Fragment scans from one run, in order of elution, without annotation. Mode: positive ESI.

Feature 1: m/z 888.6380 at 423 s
95.086;1 97.067;1 99.043;1 107.084;1 109.100;1 111.080;2 121.102;2 125.097;1 133.087;2 134.088;1 135.118;3 147.118;1 177.112;1 178.113;1 185.153;1 213.186;2 214.185;1 219.210;3 220.214;1 237.219;1 239.199;1 263.238;1 281.248;20 282.252;4 283.263;1 397.242;1 413.329;1 414.331;1 871.596;7 872.601;4 873.603;1 888.626;100

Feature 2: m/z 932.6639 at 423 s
91.053;2 93.072;2 95.087;5 99.049;2 109.104;2 111.080;2 121.105;2 122.103;2 125.062;2 135.116;3 137.128;2 157.117;2 185.154;2 189.163;2 213.189;2 217.148;3 219.211;8 220.219;2 221.140;2 238.223;2 239.200;3 275.187;2 281.248;22 282.251;8 283.243;2 325.268;3 339.186;2 433.860;2 617.365;2 679.657;2 683.387;2 796.049;2 915.619;13 916.612;3 916.648;3 932.653;100

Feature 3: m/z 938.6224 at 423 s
131.032;54 150.134;46 219.228;46 282.254;54 295.983;65 424.961;43 492.131;50 683.377;33 726.087;41 769.428;41 849.575;46 850.564;39 897.466;48 934.666;78 934.769;48 935.645;100 936.443;35 936.651;28

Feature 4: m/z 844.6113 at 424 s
93.069;8 95.086;9 96.094;3 99.044;11 107.085;6 109.102;4 111.080;9 121.102;10 123.117;9 127.113;3 133.085;4 135.116;6 139.112;4 149.130;7 155.106;5 213.187;12 219.210;10 237.217;4 263.237;6 265.160;4 281.246;100 282.253;25 325.274;7 353.216;5 397.263;3 413.325;15 415.328;4 501.379;3 574.383;3 595.332;4 746.565;6 747.560;6 751.514;5 827.571;39 828.576;12 829.572;6

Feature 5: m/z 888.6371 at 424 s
95.088;2 111.078;2 117.091;1 121.101;3 123.119;1 133.090;1 135.116;3 137.130;2 139.074;1 139.111;1 147.116;2 149.131;1 161.117;2 177.112;2 199.165;1 213.185;4 219.211;5 220.215;2 225.182;1 259.115;1 267.044;1 281.247;21 282.250;4 307.263;2 337.862;1 353.228;1 458.354;1 611.141;1 729.165;1 767.796;1 790.574;2 871.604;7 872.593;3 873.600;3 885.527;2 888.626;100

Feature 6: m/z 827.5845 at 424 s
107.087;6 109.106;5 111.109;5 113.064;5 121.099;5 131.073;6 133.085;36 157.119;7 158.128;5 177.113;9 184.073;5 213.182;10 221.142;9 238.233;6 239.149;8 265.167;10 269.245;14 280.195;5 281.247;100 282.253;10 285.958;5 351.235;6 369.050;5 369.285;5 398.243;5 408.376;5 413.328;10 414.323;9 503.302;5 549.346;5 652.484;6 739.516;6 751.511;6 763.538;7 815.571;11 827.573;32

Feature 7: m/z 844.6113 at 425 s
95.088;2 97.066;1 99.045;1 107.088;1 111.117;1 121.098;2 123.116;1 133.085;2 135.116;2 137.129;1 141.091;1 151.148;1 177.113;3 185.150;2 213.185;2 219.210;2 237.223;1 239.196;2 263.238;2 281.247;27 282.248;5 342.026;1 353.217;1 398.245;1 413.318;1 529.341;1 547.326;1 595.335;3 611.839;1 746.573;1 747.560;1 751.514;2 827.572;8 828.576;4 829.586;1 844.600;100

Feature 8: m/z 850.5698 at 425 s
100.049;4 128.962;4 142.060;3 211.029;4 221.081;3 243.137;3 246.129;3 246.235;3 264.238;3 281.249;3 282.250;4 319.933;4 368.924;4 391.676;3 411.241;4 417.197;3 434.950;3 507.271;2 595.331;6 596.330;6 596.757;4 597.322;2 661.453;4 733.494;3 746.853;3 751.518;12 752.509;6 765.396;4 808.307;3 829.567;3 830.590;2 846.591;17 847.609;10 848.619;5 850.558;100

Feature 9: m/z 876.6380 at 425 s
157.087;6 175.095;7 195.098;4 205.019;6 269.247;100 270.247;26 271.257;6 285.149;7 313.275;6 488.556;9 532.112;6 588.346;7 783.727;6 795.544;5 796.544;5 799.721;9 805.521;10 806.525;5 837.023;6 859.603;12 860.597;9 872.582;6 872.736;8 876.626;70

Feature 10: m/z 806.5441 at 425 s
118.093;2 125.059;2 205.127;2 214.112;2 217.193;2 220.216;2 271.717;2 281.246;3 282.252;3 283.253;4 283.282;2 299.805;2 343.097;2 354.219;3 357.944;2 443.282;2 448.816;2 460.363;3 463.251;2 541.379;2 551.302;8 552.308;4 566.301;2 689.477;3 690.459;2 707.495;8 708.483;4 761.491;2 785.543;3 797.455;2 802.582;8 803.581;9 803.802;2 804.586;3 804.696;2 806.532;100

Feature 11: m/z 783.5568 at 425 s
95.089;6 109.104;11 111.080;16 121.102;6 133.085;10 135.119;6 138.056;6 149.137;7 177.113;11 213.181;10 217.196;6 219.210;10 221.137;8 245.227;6 264.237;7 265.169;7 266.166;7 269.249;18 278.928;8 281.247;100 282.250;28 283.074;7 283.256;14 293.215;6 309.192;17 413.323;13 414.327;12 441.258;9 441.288;6 501.356;7 585.283;7 630.884;7 702.545;17 704.900;7 708.473;7 780.384;8

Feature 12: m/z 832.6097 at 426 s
99.043;6 117.095;6 128.953;5 130.089;5 157.120;11 183.101;5 215.165;13 233.185;5 239.143;5 269.248;82 270.250;23 271.250;5 331.211;5 349.256;5 367.204;5 384.232;7 389.311;6 427.213;15 429.202;5 480.304;5 501.308;5 627.080;6 709.352;5 722.882;5 761.503;5 789.684;5 793.526;6 795.545;5 801.128;5 813.624;5 815.569;20 816.599;10 828.046;5 828.361;5 830.628;29 832.600;100

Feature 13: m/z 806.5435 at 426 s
97.067;34 123.113;36 201.132;30 213.189;25 217.085;26 251.069;29 281.249;26 325.270;65 326.280;25 328.226;25 335.910;26 366.138;28 405.227;28 407.233;25 419.011;30 427.210;34 441.267;33 498.285;25 507.286;26 551.295;62 586.357;28 591.362;21 689.476;49 707.491;59 708.489;25 719.497;25 729.508;25 738.169;29 765.342;26 802.585;100 803.582;50 804.607;42

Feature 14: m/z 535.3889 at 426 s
111.073;9 123.118;17 133.085;16 137.097;10 147.102;10 163.146;12 173.141;10 174.144;9 177.113;27 223.125;9 253.178;9 261.119;9 264.239;9 269.249;44 270.252;20 276.150;9 307.263;100 308.264;31 353.221;9 377.219;10 523.861;22 523.920;10 524.366;39 524.867;14 526.344;40 526.842;14 526.878;23 527.360;25 529.347;18 530.920;11 532.376;52 532.879;49 533.372;20 533.854;11

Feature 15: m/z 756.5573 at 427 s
93.070;1 95.087;2 99.043;2 99.081;1 107.088;2 111.080;2 115.107;1 121.102;2 122.104;1 133.087;4 135.115;2 177.114;2 213.186;3 214.192;1 219.212;2 221.143;3 263.240;4 265.167;2 281.247;35 282.252;6 309.194;4 323.746;1 325.274;3 353.222;2 369.301;3 413.328;3 414.336;2 453.279;2 459.276;1 625.140;2 717.807;2 739.522;21 740.532;6 741.519;3 749.660;1 756.546;100

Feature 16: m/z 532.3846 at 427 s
96.092;6 118.089;6 135.121;5 163.150;9 195.001;7 221.208;6 267.259;5 279.224;5 289.261;9 307.263;79 308.266;18 393.244;5 395.731;5 409.264;5 422.514;5 481.262;6 483.298;5 485.778;5 501.303;5 515.861;6 523.864;18 524.370;16 525.291;5 526.338;11 526.845;22 527.326;5 527.367;5 527.942;6 530.362;6 532.377;100

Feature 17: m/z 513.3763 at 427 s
93.070;26 95.085;15 121.102;15 133.084;15 135.116;13 261.106;10 263.237;28 269.058;12 269.249;100 270.249;36 281.248;10 292.212;10 307.263;70 308.268;33 353.212;12 395.308;10 414.801;13 417.249;10 425.248;10 485.307;13 496.392;10 501.844;23 502.349;37 502.852;11 504.328;80 504.855;22 505.358;31 506.360;16 507.336;17 507.832;29 510.364;39 510.861;12 511.866;13

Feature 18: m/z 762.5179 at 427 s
141.107;26 175.101;26 282.264;27 283.265;26 286.900;26 293.219;26 312.291;25 315.225;25 327.855;34 350.185;25 421.762;30 437.329;27 497.371;30 507.279;73 526.326;27 531.094;25 544.367;29 547.319;38 548.329;21 664.473;25 678.823;29 685.349;25 696.307;25 717.775;25 732.356;25 741.513;17 742.525;44 758.561;55 759.243;25 759.570;43 760.573;100

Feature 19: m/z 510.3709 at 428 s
105.070;9 109.101;15 133.085;19 135.117;9 147.117;15 153.125;9 177.115;9 210.117;9 211.113;10 237.220;30 255.232;51 256.238;11 269.244;16 307.265;100 308.267;20 314.808;13 372.192;9 373.213;9 373.716;11 385.796;11 393.200;10 427.218;15 428.209;10 439.341;12 449.305;9 485.805;12 491.445;19 501.852;75 502.352;41 502.490;9 502.850;19 504.267;9 504.328;22 504.833;40 510.364;69

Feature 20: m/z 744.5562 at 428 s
97.102;7 109.097;7 123.119;10 155.838;7 157.124;7 265.160;7 269.248;100 270.252;16 271.252;5 287.183;8 311.287;7 323.285;7 341.291;6 397.240;8 438.197;7 460.713;7 477.723;6 613.670;8 699.416;8 726.408;9 727.517;27 728.518;5 740.533;5 741.175;7 742.537;5

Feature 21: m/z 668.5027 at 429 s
111.080;4 123.080;4 177.112;10 188.101;5 199.129;4 207.131;5 213.193;4 221.134;5 232.126;5 237.224;9 245.229;4 252.151;5 261.241;4 275.156;4 276.153;4 281.245;100 282.249;12 282.289;4 283.259;6 304.162;5 307.261;5 325.276;4 352.208;4 353.225;6 377.303;4 411.116;4 419.235;5 441.267;4 457.362;5 459.289;5 501.098;4 650.356;5 651.468;29 652.474;10 653.476;8 666.376;7

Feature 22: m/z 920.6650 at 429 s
175.986;5 208.960;4 229.918;9 247.932;14 250.913;8 256.964;5 267.997;5 269.247;100 270.252;13 271.258;6 299.922;5 307.261;5 319.934;6 321.931;13 339.936;7 341.938;6 411.952;7 413.940;9 431.955;6 433.940;11 451.947;8 453.948;20 454.937;8 545.948;10 563.966;6 565.960;23 566.960;11 655.984;6 657.970;7 675.980;6 677.979;40 678.969;6 789.992;42 790.990;5 899.638;6 903.624;5

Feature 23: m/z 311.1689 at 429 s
91.051;32 107.050;28 118.078;20 119.086;25 135.046;84 136.049;30 146.071;94 155.003;28 161.096;100 162.102;51 163.061;30 167.035;45 177.050;51 255.104;23 291.953;28 293.212;29 309.128;39

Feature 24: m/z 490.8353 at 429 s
95.087;16 121.100;29 122.102;10 133.086;10 163.142;10 177.107;9 195.143;9 224.032;10 240.112;11 245.232;17 251.164;9 263.239;19 265.157;10 269.243;19 273.154;10 307.263;100 308.270;25 317.707;9 328.161;16 340.241;13 439.355;16 458.790;10 469.778;10 473.357;16 479.825;34 480.330;10 482.315;75 482.821;26 483.320;17 483.369;14 483.835;10 484.780;12 488.266;11 488.348;26 488.846;25 490.829;70

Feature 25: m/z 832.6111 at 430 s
109.104;3 269.248;100 270.249;18 427.202;3 457.233;3 815.576;9 816.573;7

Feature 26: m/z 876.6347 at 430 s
117.087;4 139.153;5 153.122;5 221.152;6 267.233;9 269.196;5 269.247;100 270.255;22 283.270;3 307.264;7 308.266;5 335.232;5 341.232;4 347.249;6 401.319;4 487.296;4 543.022;5 585.331;6 588.038;4 595.321;3 596.340;5 635.442;5 674.349;4 692.817;4 825.936;4 853.455;4 859.604;8 860.607;6 861.611;3 872.610;3 873.592;4 874.057;6 874.521;4 874.617;6 876.624;83

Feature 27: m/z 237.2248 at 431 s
91.052;6 95.084;17 101.098;6 105.033;8 107.088;6 109.101;6 111.080;7 111.116;7 113.093;5 121.100;16 123.117;15 125.095;7 135.118;16 136.121;5 137.132;16 138.135;6 149.132;10 150.139;9 150.161;5 153.125;6 154.966;6 163.150;16 164.150;12 167.145;6 177.160;6 191.177;18 195.069;5 195.176;5 218.029;6 219.170;5 219.210;58 220.142;6 220.215;19 231.092;11 237.221;100

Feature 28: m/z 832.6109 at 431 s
133.085;5 241.158;3 265.160;6 269.043;4 269.247;100 269.291;3 270.249;22 271.275;4 293.186;5 295.268;3 299.195;5 311.191;7 312.190;5 388.217;4 439.348;3 551.311;4 575.397;3 575.462;3 706.897;3 815.576;9 816.569;6 817.596;3 828.594;4 829.599;4

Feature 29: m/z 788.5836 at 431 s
118.096;3 155.075;3 177.113;9 269.247;94 270.251;26 271.255;4 279.154;4 283.258;3 293.179;5 302.172;3 312.194;3 329.200;6 371.219;3 437.329;3 446.352;3 535.368;3 547.402;4 566.415;3 591.343;3 605.542;4 760.043;3 771.067;3 771.542;14 772.551;13 785.036;5 787.022;5 788.574;100

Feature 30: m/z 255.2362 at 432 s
93.070;8 95.086;18 97.066;7 97.102;5 99.081;5 101.061;6 107.086;17 109.102;24 111.081;24 111.117;12 112.122;7 121.101;35 123.118;11 125.096;33 125.132;8 127.113;5 135.116;36 137.134;14 139.111;19 141.129;5 143.107;7 149.133;44 153.127;18 153.166;6 163.147;28 164.153;10 167.143;21 177.164;15 181.159;20 182.161;6 185.159;5 195.172;16 195.210;10 219.211;100 220.214;19 237.222;42

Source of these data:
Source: Homo sapiens
Instrument: maXis
Material: skin swab
Title: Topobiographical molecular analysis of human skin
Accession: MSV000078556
